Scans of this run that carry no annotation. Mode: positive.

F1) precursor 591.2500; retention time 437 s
491.115 (25), 493.116 (33), 505.110 (29), 509.193 (31), 515.109 (61), 529.095 (170), 530.102 (96), 531.130 (150), 532.103 (56), 533.117 (372), 547.091 (440), 548.092 (219), 549.110 (76), 551.116 (999), 557.063 (24), 561.080 (41), 571.087 (60), 572.135 (34), 573.043 (421), 574.041 (141), 575.026 (61)

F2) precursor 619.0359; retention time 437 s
300.014 (51), 503.116 (31), 531.097 (50), 532.118 (39), 533.051 (28), 545.050 (146), 560.064 (23), 573.069 (999), 574.047 (370), 575.038 (44), 576.072 (32), 582.071 (50), 600.060 (194), 601.082 (72), 602.076 (25)

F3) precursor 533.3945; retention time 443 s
455.029 (20), 469.022 (31), 471.026 (21), 473.054 (36), 481.972 (34), 486.052 (90), 487.101 (104), 488.027 (24), 491.130 (27), 503.026 (37), 504.007 (48), 505.090 (51), 515.043 (999), 516.047 (290), 517.061 (86), 518.047 (20)

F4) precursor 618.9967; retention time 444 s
300.010 (92), 319.036 (466), 322.116 (184), 421.207 (296), 503.027 (73), 531.994 (84), 545.046 (214), 548.106 (109), 559.058 (130), 573.086 (999), 573.990 (220), 575.076 (240), 576.058 (294), 577.015 (148), 583.003 (153), 585.099 (97), 585.998 (75), 587.078 (102), 599.109 (264), 600.086 (969), 601.081 (544), 602.065 (219)

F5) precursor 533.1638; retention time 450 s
465.988 (22), 469.051 (41), 473.022 (21), 486.026 (80), 487.093 (85), 488.050 (22), 489.096 (144), 490.077 (208), 491.040 (50), 503.078 (51), 504.069 (71), 505.061 (27), 514.182 (28), 515.038 (999), 516.022 (274), 517.063 (67)

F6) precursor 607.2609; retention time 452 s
357.055 (70), 505.110 (270), 506.118 (93), 519.085 (497), 520.097 (185), 521.073 (165), 529.078 (159), 537.090 (72), 545.107 (81), 546.088 (65), 547.074 (999), 548.088 (295), 549.045 (60), 561.082 (199), 563.060 (59), 564.053 (63), 565.073 (147), 571.064 (60), 579.052 (352), 580.052 (123), 589.052 (880), 590.030 (246)

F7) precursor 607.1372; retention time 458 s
505.041 (62), 506.159 (29), 517.115 (63), 518.120 (33), 519.098 (128), 520.107 (72), 521.108 (38), 529.007 (31), 545.077 (999), 546.010 (505), 547.034 (406), 548.044 (92), 561.052 (43), 563.022 (69), 565.062 (35), 575.012 (43), 579.060 (65), 580.103 (38), 587.041 (46), 588.097 (37), 589.027 (240), 590.035 (111)

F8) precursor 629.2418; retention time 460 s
365.185 (174), 517.099 (240), 529.115 (195), 543.060 (300), 552.133 (173), 557.078 (207), 567.039 (246), 568.004 (705), 569.037 (442), 570.071 (255), 570.982 (224), 585.036 (222), 585.930 (212), 587.011 (218), 596.961 (198), 599.079 (330), 600.990 (304), 602.054 (245), 609.950 (278), 611.005 (999), 612.071 (672), 613.103 (288)

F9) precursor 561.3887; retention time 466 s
517.068 (33), 543.075 (999), 544.072 (357), 545.023 (359), 546.029 (59)

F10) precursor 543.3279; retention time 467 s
470.950 (36), 482.098 (47), 483.056 (36), 486.032 (98), 497.205 (38), 499.061 (56), 500.085 (100), 501.072 (305), 501.996 (64), 512.011 (79), 513.002 (149), 514.010 (101), 515.074 (999), 516.069 (218), 517.091 (50), 524.106 (616), 525.136 (250), 526.153 (55), 526.990 (150), 528.019 (339), 529.021 (80), 530.021 (76)

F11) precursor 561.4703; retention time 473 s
501.148 (25), 503.057 (20), 517.072 (65), 518.050 (77), 519.062 (999), 520.039 (309), 521.045 (78), 542.067 (51), 543.081 (560), 544.049 (213), 545.025 (624), 546.025 (43)

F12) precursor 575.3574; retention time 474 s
497.056 (158), 505.053 (273), 512.064 (219), 514.021 (273), 515.057 (454), 516.079 (178), 517.035 (609), 518.090 (343), 526.997 (200), 529.044 (450), 530.056 (181), 532.054 (369), 533.026 (462), 542.037 (302), 543.019 (161), 545.003 (235), 547.054 (952), 548.070 (306), 557.033 (999), 558.057 (384), 560.024 (546), 561.009 (148)

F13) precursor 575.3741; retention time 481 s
505.104 (216), 512.018 (222), 513.057 (196), 514.049 (251), 515.044 (498), 516.027 (181), 517.052 (490), 518.119 (209), 528.029 (130), 529.061 (317), 532.070 (427), 533.023 (605), 534.063 (260), 542.015 (194), 543.108 (128), 545.020 (936), 547.043 (604), 548.041 (223), 557.026 (999), 558.038 (523), 559.026 (250), 560.053 (431)

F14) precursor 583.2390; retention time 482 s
494.119 (80), 495.121 (67), 519.059 (45), 533.052 (57), 535.052 (493), 536.055 (190), 537.053 (250), 538.097 (100), 541.099 (91), 542.086 (50), 546.989 (78), 550.025 (57), 551.016 (153), 552.001 (46), 553.019 (96), 555.035 (431), 556.080 (140), 557.048 (115), 565.044 (999), 566.017 (370), 567.008 (292), 568.010 (123)

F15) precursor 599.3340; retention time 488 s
529.058 (496), 530.046 (161), 531.053 (40), 555.076 (50), 556.063 (324), 557.048 (999), 558.023 (260), 558.986 (67), 581.111 (25)

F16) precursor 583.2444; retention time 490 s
373.003 (81), 391.069 (574), 392.047 (110), 499.032 (147), 513.041 (93), 523.046 (176), 535.000 (124), 537.145 (102), 538.051 (141), 539.018 (308), 540.070 (105), 541.006 (999), 542.034 (308), 543.027 (162), 550.057 (117), 551.000 (98), 555.029 (201), 556.093 (77), 564.104 (84), 565.022 (458), 566.049 (309), 567.010 (450)

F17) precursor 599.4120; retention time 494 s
496.125 (23), 529.070 (453), 530.031 (126), 531.081 (36), 541.045 (437), 542.031 (22), 555.095 (58), 556.084 (274), 557.037 (999), 558.041 (346), 559.039 (236), 581.078 (59), 582.083 (30), 583.013 (160)

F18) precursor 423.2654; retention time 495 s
195.106 (750), 196.056 (123), 198.022 (161), 223.059 (124), 228.967 (308), 229.178 (117), 233.147 (156), 243.072 (177), 251.088 (854), 252.177 (198), 257.114 (999), 258.026 (156), 277.090 (187), 295.111 (353), 303.178 (113), 351.089 (165), 369.126 (196), 371.117 (130), 376.100 (114), 394.277 (142), 406.111 (380), 407.252 (254)

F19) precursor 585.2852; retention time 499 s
542.062 (22), 557.120 (220), 558.095 (63), 567.087 (999), 568.034 (385), 569.050 (91)

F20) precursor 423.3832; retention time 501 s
195.039 (660), 251.102 (999), 257.079 (744), 283.077 (234), 307.241 (207), 318.116 (215), 323.202 (231), 324.279 (910), 325.237 (308), 333.175 (211), 340.304 (372), 349.303 (201), 369.110 (216), 376.035 (255), 379.272 (203), 382.095 (286), 402.775 (220), 403.275 (196), 405.182 (732), 406.239 (647), 407.314 (654), 407.914 (212)

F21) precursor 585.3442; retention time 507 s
405.070 (30), 515.072 (242), 516.082 (82), 525.082 (25), 529.117 (62), 530.130 (25), 539.135 (89), 540.140 (31), 541.140 (130), 542.079 (117), 543.085 (79), 555.138 (24), 556.156 (46), 557.111 (999), 558.079 (420), 559.072 (75), 567.056 (329), 568.047 (148), 569.051 (43), 570.014 (39), 571.136 (21)

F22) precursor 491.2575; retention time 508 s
334.135 (100), 363.119 (186), 404.151 (109), 414.023 (202), 429.049 (199), 431.014 (161), 432.022 (176), 444.014 (563), 445.089 (177), 446.000 (189), 446.999 (999), 448.010 (579), 449.010 (116), 460.994 (231), 462.087 (649), 463.070 (387), 464.071 (162), 473.058 (937), 474.043 (420), 474.930 (112), 476.028 (951), 477.958 (151)

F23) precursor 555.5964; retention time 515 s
379.219 (75), 495.176 (62), 496.094 (58), 508.059 (88), 509.068 (102), 510.090 (103), 511.080 (179), 512.059 (122), 513.016 (262), 514.007 (153), 515.036 (452), 524.036 (125), 525.060 (96), 526.999 (114), 528.996 (96), 535.959 (63), 536.138 (76), 536.992 (999), 538.037 (373), 539.102 (354), 542.019 (152), 546.871 (56)

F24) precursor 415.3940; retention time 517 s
117.102 (31), 119.084 (999), 120.084 (69), 127.027 (69), 133.069 (161), 145.038 (22), 151.074 (39), 247.016 (89), 259.095 (41), 277.070 (121), 279.052 (61), 295.064 (294), 296.030 (23), 397.149 (159)

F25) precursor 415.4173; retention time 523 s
117.066 (23), 119.091 (999), 120.125 (127), 127.044 (72), 133.046 (167), 134.008 (42), 150.979 (61), 170.959 (23), 171.990 (29), 187.991 (24), 227.034 (26), 247.008 (75), 258.993 (51), 277.027 (138), 279.075 (51), 293.178 (23), 295.048 (351), 295.999 (33), 378.053 (29), 396.141 (32), 397.143 (184), 398.155 (101)

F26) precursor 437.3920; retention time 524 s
243.022 (87), 257.046 (366), 271.059 (999), 272.077 (151), 303.069 (827), 304.089 (158), 311.004 (66), 317.115 (50), 348.053 (47), 376.966 (65), 382.240 (69), 392.992 (64), 404.165 (157), 405.150 (60), 406.072 (140), 407.960 (58), 414.041 (46), 415.961 (80), 417.857 (46), 419.223 (47), 421.074 (126), 421.268 (81)

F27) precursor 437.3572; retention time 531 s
142.151 (89), 197.897 (91), 228.879 (99), 229.090 (119), 257.055 (999), 271.084 (214), 273.004 (151), 277.116 (88), 303.061 (423), 307.072 (89), 308.022 (109), 308.928 (110), 324.207 (132), 361.194 (139), 396.021 (132), 405.838 (104), 407.085 (94), 415.835 (136), 418.225 (300), 419.105 (125), 419.351 (168), 420.970 (98)

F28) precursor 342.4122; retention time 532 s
121.053 (73), 176.022 (85), 186.175 (999), 187.157 (70), 198.969 (139), 202.138 (251), 211.116 (70), 213.147 (82), 214.053 (88), 219.907 (116), 231.125 (145), 233.246 (107), 240.288 (297), 247.303 (54), 267.084 (58), 277.929 (73), 282.951 (77), 295.084 (106), 295.709 (65), 307.025 (65), 310.961 (65), 325.117 (134)

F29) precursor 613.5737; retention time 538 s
341.023 (29), 526.142 (133), 527.164 (70), 535.008 (40), 543.063 (33), 553.027 (32), 554.113 (30), 555.052 (69), 571.061 (999), 572.045 (351), 573.055 (75), 582.110 (21), 585.059 (31), 594.068 (32), 595.045 (68), 596.130 (55), 597.056 (51)

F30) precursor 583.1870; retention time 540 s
508.047 (61), 509.112 (54), 523.062 (81), 524.068 (51), 525.084 (99), 526.020 (78), 535.014 (70), 536.048 (60), 537.068 (87), 540.081 (70), 541.047 (496), 542.042 (128), 548.054 (60), 550.021 (155), 551.000 (189), 552.030 (81), 553.039 (118), 555.036 (68), 565.036 (999), 566.025 (412), 567.010 (150), 568.033 (141)

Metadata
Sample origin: Fungi
Acquired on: amaZon X
Preparation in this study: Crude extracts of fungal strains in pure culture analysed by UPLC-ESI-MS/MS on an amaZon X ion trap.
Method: UPLC-ESI-MS/MS, amaZon X
Material: crude extract of pure fungal culture
Setting: root endosphere isolate
Title: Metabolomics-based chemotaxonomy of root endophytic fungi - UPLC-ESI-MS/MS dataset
